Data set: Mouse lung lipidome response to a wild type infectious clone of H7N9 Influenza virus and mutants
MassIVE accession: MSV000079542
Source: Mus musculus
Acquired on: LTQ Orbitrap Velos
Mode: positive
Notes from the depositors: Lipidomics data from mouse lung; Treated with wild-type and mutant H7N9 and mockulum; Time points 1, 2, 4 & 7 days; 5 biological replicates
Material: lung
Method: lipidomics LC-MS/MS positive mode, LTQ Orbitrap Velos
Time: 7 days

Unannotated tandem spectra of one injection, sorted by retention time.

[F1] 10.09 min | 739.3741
(239.1581 : 145)
(427.2836 : 168)
(484.2705 : 203)
(516.3122 : 241)
(545.3423 : 300)
(554.3591 : 963)
(567.4912 : 187)
(575.6024 : 179)
(579.4070 : 250)
(593.4152 : 294)
(618.3829 : 577)
(639.5787 : 213)
(641.4807 : 999)
(646.1603 : 149)
(651.5048 : 143)
(652.4095 : 501)
(662.4646 : 215)
(679.3811 : 244)
(681.1414 : 512)
(693.4047 : 320)
(694.9664 : 339)
(695.6541 : 268)
(698.0509 : 173)
(705.2838 : 229)
(713.0272 : 142)
(718.1666 : 222)
(721.3505 : 458)
(722.3627 : 232)

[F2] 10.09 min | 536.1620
(147.0646 : 43)
(149.0439 : 533)
(167.0545 : 124)
(184.0722 : 45)
(221.0829 : 108)
(223.0618 : 95)
(225.0416 : 22)
(239.0927 : 58)
(281.0495 : 744)
(299.0600 : 999)
(326.9637 : 61)
(341.0159 : 91)
(344.9739 : 233)
(355.0677 : 20)
(359.0267 : 128)
(376.1718 : 29)
(377.1753 : 75)
(378.1783 : 98)
(379.1807 : 38)
(387.9503 : 14)
(415.0340 : 448)
(417.8540 : 18)
(433.2408 : 32)
(434.2407 : 83)
(435.2427 : 30)
(476.8683 : 14)
(490.3038 : 33)
(503.1048 : 17)

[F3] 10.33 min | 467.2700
(184.1124 : 116)
(218.1696 : 44)
(293.1505 : 48)
(313.2467 : 47)
(341.3685 : 38)
(370.1088 : 38)
(379.3871 : 42)
(381.1871 : 45)
(383.2861 : 43)
(386.3748 : 57)
(388.4394 : 67)
(389.4714 : 70)
(404.3403 : 102)
(407.2496 : 98)
(408.1333 : 51)
(409.2977 : 127)
(410.4119 : 53)
(411.3328 : 97)
(421.4049 : 44)
(422.4562 : 113)
(423.3305 : 45)
(431.4407 : 122)
(433.2286 : 42)
(435.2964 : 62)
(446.4567 : 39)
(448.3217 : 38)
(449.3007 : 999)
(450.2659 : 451)

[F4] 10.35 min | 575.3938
(237.1534 : 118)
(313.3824 : 102)
(319.3394 : 65)
(390.3887 : 272)
(425.7593 : 74)
(432.3320 : 105)
(433.3686 : 86)
(445.3858 : 81)
(458.3936 : 74)
(474.5575 : 72)
(487.3016 : 317)
(488.3398 : 999)
(490.4085 : 371)
(501.3526 : 68)
(512.4232 : 91)
(515.2822 : 65)
(516.5719 : 119)
(517.3177 : 212)
(518.3519 : 67)
(519.6114 : 71)
(528.0223 : 82)
(529.4102 : 134)
(530.3909 : 730)
(531.5787 : 87)
(539.3318 : 96)
(540.3088 : 69)
(557.3796 : 492)
(558.3700 : 287)

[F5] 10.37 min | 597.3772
(262.0964 : 126)
(337.9684 : 215)
(355.1415 : 149)
(378.9474 : 154)
(394.3259 : 110)
(403.3491 : 251)
(412.3733 : 177)
(454.4289 : 280)
(461.3848 : 113)
(485.4031 : 197)
(491.4137 : 172)
(498.5989 : 110)
(510.3102 : 210)
(511.8372 : 187)
(515.1415 : 382)
(524.4150 : 266)
(531.1589 : 117)
(534.5806 : 528)
(537.5232 : 127)
(541.2825 : 299)
(551.5021 : 156)
(552.2794 : 786)
(553.1893 : 367)
(561.3514 : 164)
(565.4058 : 304)
(579.3815 : 999)
(580.5297 : 161)
(588.8465 : 476)

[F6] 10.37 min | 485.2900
(112.8650 : 490)
(128.1405 : 523)
(350.8923 : 491)
(429.2191 : 999)

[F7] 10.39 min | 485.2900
(133.1059 : 60)
(203.2533 : 52)
(222.1908 : 46)
(246.9901 : 62)
(279.7589 : 45)
(295.2089 : 95)
(297.2598 : 61)
(303.3686 : 49)
(336.3963 : 57)
(346.2031 : 49)
(359.2211 : 375)
(369.3862 : 82)
(371.1407 : 50)
(397.2273 : 69)
(402.9760 : 57)
(411.4420 : 50)
(422.3060 : 214)
(425.2720 : 83)
(427.3984 : 152)
(429.2177 : 999)
(440.3160 : 144)
(449.4005 : 63)
(455.2656 : 60)
(467.2835 : 463)
(468.3712 : 918)
(468.9929 : 80)
(476.9037 : 253)
(479.7674 : 102)

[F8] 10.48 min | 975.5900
(319.1465 : 79)
(320.0573 : 31)
(373.3781 : 35)
(375.1609 : 468)
(376.2324 : 360)
(377.1575 : 189)
(431.2469 : 228)
(432.3438 : 415)
(433.2552 : 133)
(487.3590 : 415)
(488.2766 : 999)
(489.3383 : 521)
(532.2716 : 34)
(701.3956 : 26)
(715.5111 : 27)
(740.6440 : 24)
(741.3212 : 37)
(773.7219 : 47)
(854.7748 : 34)
(878.2770 : 48)
(882.5170 : 28)
(888.4928 : 27)
(915.5375 : 80)
(919.5122 : 81)
(920.5217 : 35)
(931.5082 : 26)
(957.5485 : 104)
(967.0784 : 34)

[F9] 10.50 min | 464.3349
(121.1526 : 43)
(131.0642 : 43)
(135.1102 : 33)
(144.9532 : 67)
(147.0859 : 29)
(159.1527 : 88)
(171.1382 : 32)
(173.0247 : 59)
(203.1711 : 48)
(215.1122 : 33)
(217.1661 : 75)
(219.2137 : 48)
(243.2285 : 189)
(257.2240 : 33)
(261.2353 : 47)
(285.2245 : 57)
(297.1415 : 148)
(298.1394 : 196)
(387.3133 : 93)
(401.3544 : 30)
(405.2751 : 60)
(407.2245 : 32)
(408.1770 : 999)
(409.2274 : 78)
(419.3202 : 141)
(433.2120 : 95)
(446.2566 : 191)
(447.1389 : 357)

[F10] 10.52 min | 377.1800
(117.0096 : 10)
(263.0453 : 78)
(264.0486 : 236)
(265.0508 : 288)
(319.1083 : 48)
(320.1111 : 409)
(321.1136 : 999)
(377.1765 : 804)

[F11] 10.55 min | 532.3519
(319.1079 : 45)
(375.1706 : 999)
(431.2329 : 766)
(487.2951 : 281)
(532.3521 : 50)

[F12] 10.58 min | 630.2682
(112.9995 : 13)
(165.0302 : 68)
(175.0148 : 12)
(181.0248 : 27)
(195.0406 : 362)
(231.0771 : 12)
(283.1084 : 23)
(313.1185 : 86)
(369.0488 : 88)
(369.1809 : 106)
(375.1566 : 10)
(425.1107 : 999)
(481.1728 : 627)

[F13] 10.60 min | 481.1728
(104.1065 : 15)
(112.9994 : 21)
(165.0301 : 87)
(175.0144 : 15)
(181.0249 : 72)
(184.0722 : 30)
(189.0303 : 15)
(195.0405 : 519)
(213.0505 : 10)
(227.0459 : 10)
(231.0768 : 17)
(245.0923 : 31)
(257.0558 : 12)
(283.1079 : 41)
(313.1185 : 124)
(331.1311 : 11)
(347.1069 : 12)
(369.0481 : 122)
(369.1806 : 112)
(425.1104 : 999)
(481.1723 : 298)

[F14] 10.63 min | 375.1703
(263.0455 : 520)
(319.1080 : 999)
(375.1704 : 532)

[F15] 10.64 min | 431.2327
(98.9838 : 140)
(208.9515 : 24)
(210.9493 : 12)
(263.0453 : 112)
(319.1080 : 562)
(361.0232 : 13)
(375.1703 : 999)

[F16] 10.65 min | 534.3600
(126.0745 : 27)
(195.0013 : 95)
(215.0852 : 23)
(320.1119 : 46)
(329.1436 : 25)
(375.1710 : 111)
(376.1737 : 730)
(377.1767 : 878)
(391.4656 : 29)
(432.2361 : 351)
(433.2383 : 999)
(457.9803 : 30)
(474.8690 : 51)
(475.8796 : 24)
(488.2950 : 35)
(489.3015 : 443)
(528.0164 : 28)
(534.3589 : 79)

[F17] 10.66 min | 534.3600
(431.2528 : 18)
(432.3147 : 121)
(433.2644 : 175)
(487.5272 : 42)
(488.3746 : 350)
(489.3523 : 999)

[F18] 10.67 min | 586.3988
(195.0883 : 34)
(201.1466 : 102)
(265.1989 : 44)
(291.3269 : 40)
(398.8851 : 47)
(421.1187 : 48)
(431.3453 : 137)
(432.0949 : 63)
(435.2395 : 186)
(470.3463 : 34)
(471.8022 : 39)
(473.6733 : 31)
(481.2425 : 194)
(482.2324 : 396)
(485.6530 : 45)
(487.2995 : 999)
(488.3305 : 52)
(493.3790 : 44)
(495.2411 : 34)
(505.2801 : 37)
(511.4627 : 31)
(523.3926 : 95)
(526.3267 : 326)
(528.5464 : 64)
(541.4966 : 120)
(551.2112 : 36)
(568.2745 : 225)
(569.4966 : 894)

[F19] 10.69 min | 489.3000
(106.8613 : 22)
(158.1900 : 22)
(176.9910 : 68)
(243.0850 : 19)
(313.2711 : 40)
(320.1121 : 73)
(321.1150 : 59)
(375.1704 : 108)
(376.1736 : 635)
(377.1765 : 999)
(396.0225 : 18)
(414.9938 : 23)
(432.2376 : 103)
(433.2391 : 342)

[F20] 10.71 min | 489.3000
(376.2338 : 78)
(377.2191 : 133)
(431.3479 : 35)
(432.2948 : 297)
(433.2715 : 999)
(434.1371 : 24)
(444.3160 : 12)
(471.4758 : 34)
(472.4514 : 22)
(480.5294 : 11)

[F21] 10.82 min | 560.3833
(164.9918 : 121)
(222.0235 : 207)
(321.2527 : 184)
(323.1942 : 160)
(327.2619 : 106)
(342.1149 : 392)
(403.3879 : 227)
(459.3026 : 138)
(462.3924 : 168)
(465.0262 : 109)
(479.2519 : 522)
(483.4627 : 150)
(486.3311 : 194)
(487.3585 : 441)
(489.3307 : 118)
(497.3797 : 313)
(500.2476 : 146)
(502.4993 : 120)
(503.2662 : 115)
(504.1924 : 794)
(515.2676 : 721)
(516.8731 : 186)
(525.3130 : 285)
(528.3705 : 148)
(542.3531 : 649)
(543.3955 : 999)
(545.1796 : 169)
(552.0746 : 170)

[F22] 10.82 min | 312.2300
(98.9838 : 999)
(128.9560 : 48)
(128.9587 : 48)
(155.0471 : 113)
(211.1082 : 67)
(219.8098 : 57)
(230.9249 : 57)
(267.1734 : 45)
(284.2947 : 164)
(309.3466 : 51)

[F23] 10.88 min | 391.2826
(113.0575 : 336)
(126.0094 : 11)
(148.9331 : 931)
(166.9580 : 240)
(260.9911 : 223)
(279.1002 : 999)
(280.0027 : 10)
(345.2933 : 11)
(346.2326 : 15)
(373.3123 : 84)
(374.2140 : 33)

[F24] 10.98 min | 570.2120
(207.9378 : 20)
(215.0648 : 20)
(269.0902 : 21)
(285.0611 : 24)
(293.2540 : 36)
(311.2628 : 128)
(385.2440 : 999)
(386.1225 : 23)
(391.3288 : 32)
(416.4162 : 22)
(449.1711 : 235)
(453.4461 : 18)
(465.3121 : 134)
(467.0935 : 24)
(478.3446 : 28)
(482.4489 : 28)
(483.2215 : 84)
(489.4189 : 35)
(496.3478 : 20)
(507.4856 : 66)
(512.3083 : 22)
(525.3817 : 197)
(526.2025 : 39)
(534.3220 : 38)
(552.2369 : 771)
(553.3190 : 842)
(554.1107 : 48)
(561.7436 : 25)

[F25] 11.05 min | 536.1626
(147.0647 : 31)
(149.0440 : 557)
(167.0544 : 112)
(184.0717 : 13)
(221.0829 : 104)
(223.0622 : 105)
(225.0415 : 41)
(239.0938 : 66)
(281.0495 : 760)
(283.0294 : 15)
(299.0601 : 999)
(326.9633 : 52)
(341.0161 : 97)
(344.9742 : 228)
(355.0682 : 25)
(359.0263 : 169)
(415.0344 : 427)
(503.1068 : 22)

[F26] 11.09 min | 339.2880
(97.1154 : 80)
(109.1151 : 74)
(111.1387 : 77)
(113.0503 : 38)
(121.0788 : 84)
(123.1363 : 62)
(125.0750 : 44)
(135.1101 : 86)
(137.1295 : 44)
(157.1039 : 39)
(163.1911 : 42)
(165.1075 : 52)
(177.1409 : 46)
(181.1758 : 39)
(197.1434 : 42)
(247.1615 : 209)
(251.1342 : 31)
(263.1490 : 34)
(265.2186 : 419)
(275.3018 : 42)
(279.1488 : 90)
(283.1089 : 652)
(293.2239 : 137)
(297.2650 : 35)
(298.1165 : 41)
(303.1999 : 112)
(321.2132 : 999)
(322.2563 : 111)

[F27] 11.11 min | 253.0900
(111.1113 : 56)
(125.1149 : 33)
(137.1310 : 51)
(141.0862 : 50)
(143.1107 : 24)
(147.0582 : 24)
(151.1159 : 82)
(153.0657 : 36)
(155.1366 : 22)
(163.1732 : 22)
(165.1483 : 71)
(168.9892 : 35)
(171.2029 : 50)
(175.0796 : 36)
(177.0891 : 68)
(179.1505 : 49)
(181.0461 : 22)
(183.0591 : 24)
(189.1412 : 29)
(193.0837 : 90)
(194.9648 : 312)
(197.1438 : 97)
(207.1106 : 126)
(210.9282 : 500)
(217.1250 : 241)
(221.1824 : 34)
(235.1122 : 999)
(236.0965 : 81)

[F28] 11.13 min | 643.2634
(283.0711 : 12)
(415.8391 : 16)
(463.3284 : 37)
(481.1715 : 746)
(482.1664 : 20)
(489.4907 : 11)
(493.7726 : 13)
(537.7125 : 14)
(539.2210 : 999)
(540.2673 : 22)
(544.6469 : 14)
(545.5067 : 31)
(561.3955 : 28)
(580.4850 : 19)
(582.3500 : 19)
(583.3701 : 19)
(584.3209 : 17)
(585.2263 : 153)
(597.4574 : 56)
(598.3192 : 23)
(599.2845 : 12)
(607.3505 : 12)
(608.4395 : 15)
(624.2987 : 17)
(625.2632 : 74)
(626.2831 : 53)
(635.0443 : 23)

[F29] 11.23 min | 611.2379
(149.0439 : 647)
(150.0431 : 56)
(167.0545 : 116)
(221.0831 : 595)
(222.0833 : 262)
(239.0935 : 302)
(240.0938 : 143)
(242.2574 : 44)
(266.9975 : 130)
(267.9968 : 86)
(281.0500 : 318)
(282.0509 : 205)
(285.0081 : 999)
(286.0083 : 606)
(299.0604 : 344)
(300.0602 : 309)
(344.9748 : 97)
(345.9735 : 96)
(355.0677 : 754)
(356.0683 : 917)
(400.9821 : 122)
(401.9837 : 267)
(415.0458 : 47)
(416.0403 : 54)
(418.9903 : 82)
(419.9950 : 108)
(426.3288 : 47)
(432.2194 : 48)

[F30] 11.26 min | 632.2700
(195.0405 : 89)
(313.1194 : 12)
(369.0476 : 23)
(369.1803 : 40)
(425.1103 : 518)
(426.1125 : 37)
(427.1154 : 50)
(481.1725 : 999)
(482.1759 : 54)
(483.1787 : 130)

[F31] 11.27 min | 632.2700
(447.4032 : 13)
(481.1722 : 999)
(482.2116 : 64)
(483.1672 : 147)
(526.2581 : 21)
(585.6520 : 18)
(587.1685 : 450)
(614.4258 : 18)

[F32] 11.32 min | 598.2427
(393.1303 : 20)
(413.4317 : 23)
(448.1873 : 15)
(449.1134 : 999)
(449.9835 : 16)
(457.4848 : 12)
(490.4293 : 13)
(493.5904 : 20)
(494.2066 : 305)
(495.0473 : 17)
(497.1216 : 31)
(516.3845 : 18)
(535.2211 : 27)
(538.3284 : 21)
(540.3382 : 22)
(553.0901 : 246)
(553.9976 : 16)
(579.6948 : 10)
(580.5536 : 53)
(581.5229 : 18)

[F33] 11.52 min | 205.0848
(108.0327 : 119)
(109.1385 : 131)
(121.1235 : 107)
(123.0990 : 93)
(135.1201 : 266)
(145.0681 : 133)
(146.8945 : 374)
(149.1324 : 999)
(159.0883 : 112)
(161.1782 : 97)
(163.0466 : 392)
(164.0103 : 576)
(177.0028 : 155)
(187.1367 : 633)
(188.1132 : 280)
(201.0163 : 47)

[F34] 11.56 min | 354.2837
(103.0161 : 999)
(119.0788 : 11)
(163.1196 : 13)
(175.0516 : 719)
(266.8776 : 21)
(308.2798 : 11)
(309.1964 : 40)
(319.2229 : 17)
(337.2207 : 338)

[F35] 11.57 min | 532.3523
(319.1075 : 47)
(375.1702 : 999)
(431.2324 : 800)
(487.2948 : 276)
(532.3520 : 46)

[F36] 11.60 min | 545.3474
(255.0264 : 231)
(267.0556 : 208)
(282.2576 : 410)
(291.2992 : 176)
(292.3294 : 274)
(297.1196 : 501)
(306.3495 : 193)
(340.2655 : 169)
(372.0602 : 196)
(415.5035 : 430)
(422.1034 : 185)
(451.5418 : 206)
(453.1328 : 174)
(460.3383 : 279)
(464.3495 : 402)
(482.2148 : 216)
(484.3948 : 290)
(485.1724 : 449)
(486.2645 : 258)
(487.6657 : 186)
(489.3256 : 218)
(499.4942 : 290)
(500.4464 : 577)
(526.5431 : 373)
(527.3752 : 999)
(528.3414 : 410)
(530.4406 : 240)
(536.0468 : 257)

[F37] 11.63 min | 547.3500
(176.9985 : 30)
(273.7893 : 13)
(308.1663 : 13)
(311.1620 : 12)
(313.3443 : 12)
(347.2309 : 20)
(361.3154 : 27)
(362.3430 : 157)
(396.9152 : 20)
(403.3698 : 22)
(404.3188 : 18)
(442.4464 : 30)
(460.3383 : 13)
(475.3871 : 17)
(487.1554 : 75)
(488.2299 : 35)
(489.4175 : 47)
(501.7123 : 22)
(502.4247 : 84)
(503.4254 : 22)
(505.2990 : 16)
(511.1433 : 34)
(512.3270 : 19)
(515.5529 : 21)
(529.4113 : 507)
(530.4268 : 999)
(538.3799 : 203)
(539.0410 : 87)

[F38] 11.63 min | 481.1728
(95.0858 : 14)
(103.1291 : 11)
(104.1067 : 23)
(112.9992 : 27)
(132.0349 : 10)
(165.0299 : 87)
(175.0148 : 14)
(181.0244 : 52)
(184.0725 : 21)
(189.0311 : 12)
(195.0405 : 526)
(202.8404 : 11)
(227.0466 : 11)
(231.0768 : 13)
(245.0926 : 32)
(283.1064 : 25)
(313.1188 : 107)
(369.0474 : 113)
(369.1809 : 76)
(393.8676 : 12)
(425.1100 : 999)
(428.0028 : 11)
(481.1723 : 288)

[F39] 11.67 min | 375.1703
(263.0454 : 497)
(319.1079 : 999)
(375.1703 : 511)

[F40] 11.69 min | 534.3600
(176.9913 : 55)
(177.0630 : 22)
(193.0654 : 23)
(195.0016 : 229)
(196.0058 : 23)
(222.0125 : 45)
(243.2913 : 25)
(289.1388 : 19)
(322.9114 : 43)
(340.2908 : 74)
(347.9216 : 45)
(375.1682 : 88)
(376.1731 : 346)
(377.1765 : 524)
(415.8570 : 29)
(431.2337 : 47)
(432.2357 : 448)
(433.2375 : 999)
(442.2375 : 24)
(472.0147 : 20)
(474.8694 : 206)
(488.2980 : 97)
(489.3013 : 624)
(492.8818 : 64)
(515.2515 : 17)

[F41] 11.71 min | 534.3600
(431.3460 : 17)
(432.2787 : 77)
(433.2701 : 177)
(487.5381 : 14)
(488.3979 : 215)
(489.3333 : 999)
(490.3470 : 19)
(516.3887 : 19)
(517.4214 : 21)

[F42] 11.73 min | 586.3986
(195.1985 : 37)
(197.0005 : 44)
(221.1980 : 37)
(262.3147 : 42)
(354.1955 : 36)
(411.6649 : 60)
(421.2678 : 54)
(431.3430 : 172)
(451.4651 : 57)
(469.1965 : 37)
(482.4909 : 47)
(485.4102 : 34)
(487.4330 : 999)
(488.4614 : 125)
(489.5409 : 37)
(505.4043 : 167)
(512.4521 : 51)
(523.4083 : 248)
(525.4781 : 37)
(526.3296 : 175)
(528.1362 : 47)
(530.3182 : 51)
(541.4182 : 54)
(550.3480 : 80)
(551.1934 : 66)
(568.3771 : 425)
(569.4712 : 595)
(570.4233 : 42)

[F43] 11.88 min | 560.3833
(176.8790 : 39)
(221.9896 : 52)
(225.1360 : 41)
(277.1735 : 32)
(361.3646 : 38)
(364.1598 : 44)
(397.3155 : 33)
(403.1794 : 57)
(431.1778 : 134)
(450.3105 : 59)
(481.3952 : 39)
(484.4426 : 33)
(486.2497 : 55)
(487.2811 : 999)
(488.2771 : 91)
(497.2289 : 55)
(499.7120 : 31)
(501.1217 : 66)
(502.3502 : 38)
(504.1669 : 47)
(515.2679 : 701)
(516.5964 : 34)
(524.7359 : 33)
(525.4225 : 44)
(528.5889 : 46)
(542.2689 : 340)
(543.2507 : 464)
(551.6861 : 83)

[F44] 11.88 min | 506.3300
(106.0908 : 42)
(135.9927 : 43)
(184.0719 : 142)
(212.1276 : 36)
(263.0352 : 53)
(266.0055 : 41)
(375.1726 : 92)
(376.1738 : 457)
(377.1762 : 728)
(425.6713 : 46)
(432.2360 : 280)
(433.2385 : 999)
(489.3014 : 538)

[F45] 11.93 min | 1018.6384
(518.3710 : 26)
(531.3521 : 999)
(532.3826 : 727)
(533.2188 : 20)
(556.3348 : 19)
(603.2671 : 25)
(662.5288 : 29)
(730.6406 : 49)
(830.5376 : 18)
(858.6477 : 15)
(882.4310 : 25)
(888.8710 : 36)
(920.4587 : 31)
(929.5646 : 14)
(933.4639 : 31)
(952.4084 : 16)
(959.3440 : 15)
(960.5714 : 57)
(987.4514 : 45)
(1000.4253 : 25)
(1001.3673 : 80)
(1018.6326 : 180)

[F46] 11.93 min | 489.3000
(118.8980 : 15)
(139.0607 : 17)
(145.9386 : 20)
(171.0661 : 16)
(199.7676 : 19)
(246.8433 : 18)
(261.0829 : 18)
(319.1081 : 52)
(320.1108 : 217)
(321.1134 : 184)
(332.2421 : 20)
(341.1325 : 19)
(351.6840 : 22)
(375.1697 : 100)
(376.1736 : 658)
(377.1761 : 999)
(416.1938 : 20)
(427.4962 : 20)
(432.2278 : 37)
(433.2379 : 87)

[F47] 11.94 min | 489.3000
(375.1654 : 13)
(376.1643 : 66)
(377.1348 : 121)
(431.4599 : 33)
(432.2765 : 309)
(433.2147 : 999)
(433.8338 : 42)

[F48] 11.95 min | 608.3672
(184.0664 : 218)
(191.1183 : 131)
(266.2292 : 276)
(283.1703 : 82)
(300.1972 : 102)
(323.2838 : 85)
(335.9896 : 179)
(349.8787 : 148)
(384.2870 : 84)
(410.4306 : 94)
(423.3559 : 403)
(465.7662 : 100)
(487.3015 : 158)
(504.2963 : 291)
(510.4883 : 519)
(516.2098 : 161)
(533.3239 : 257)
(545.5085 : 231)
(548.4359 : 226)
(549.2338 : 212)
(550.4739 : 142)
(552.3033 : 98)
(553.1675 : 202)
(563.4009 : 377)
(565.3358 : 110)
(573.7973 : 201)
(590.4272 : 824)
(591.4075 : 999)

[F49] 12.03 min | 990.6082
(262.9198 : 154)
(336.3523 : 254)
(375.3517 : 325)
(391.2845 : 466)
(431.2820 : 175)
(432.2598 : 284)
(447.3912 : 129)
(448.3401 : 269)
(477.2089 : 397)
(487.3710 : 643)
(488.2798 : 434)
(495.3934 : 585)
(503.2130 : 958)
(513.4321 : 137)
(516.2734 : 202)
(598.5676 : 382)
(607.2152 : 130)
(631.4249 : 127)
(676.0813 : 295)
(723.3508 : 185)
(805.8665 : 245)
(869.7155 : 461)
(930.6973 : 385)
(933.1874 : 164)
(934.7826 : 231)
(955.5691 : 149)
(958.2871 : 227)
(972.7689 : 999)

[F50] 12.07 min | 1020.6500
(386.1989 : 116)
(395.0326 : 113)
(433.3289 : 135)
(457.3728 : 138)
(495.4767 : 198)
(531.3765 : 122)
(532.4653 : 469)
(534.4201 : 568)
(567.1935 : 121)
(712.5591 : 126)
(714.3873 : 129)
(729.4095 : 156)
(734.4161 : 147)
(789.5356 : 146)
(807.3097 : 105)
(862.7179 : 127)
(877.7510 : 112)
(915.5969 : 127)
(922.4673 : 215)
(932.8208 : 186)
(933.6741 : 102)
(940.6464 : 189)
(959.4885 : 214)
(960.3282 : 386)
(975.9388 : 252)
(977.2301 : 141)
(989.3301 : 194)
(1002.5763 : 999)

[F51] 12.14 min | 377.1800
(117.0095 : 56)
(147.0198 : 35)
(175.0146 : 13)
(263.0457 : 105)
(264.0487 : 421)
(265.0508 : 475)
(319.1078 : 48)
(320.1111 : 418)
(321.0240 : 20)
(321.1137 : 999)
(377.1776 : 524)
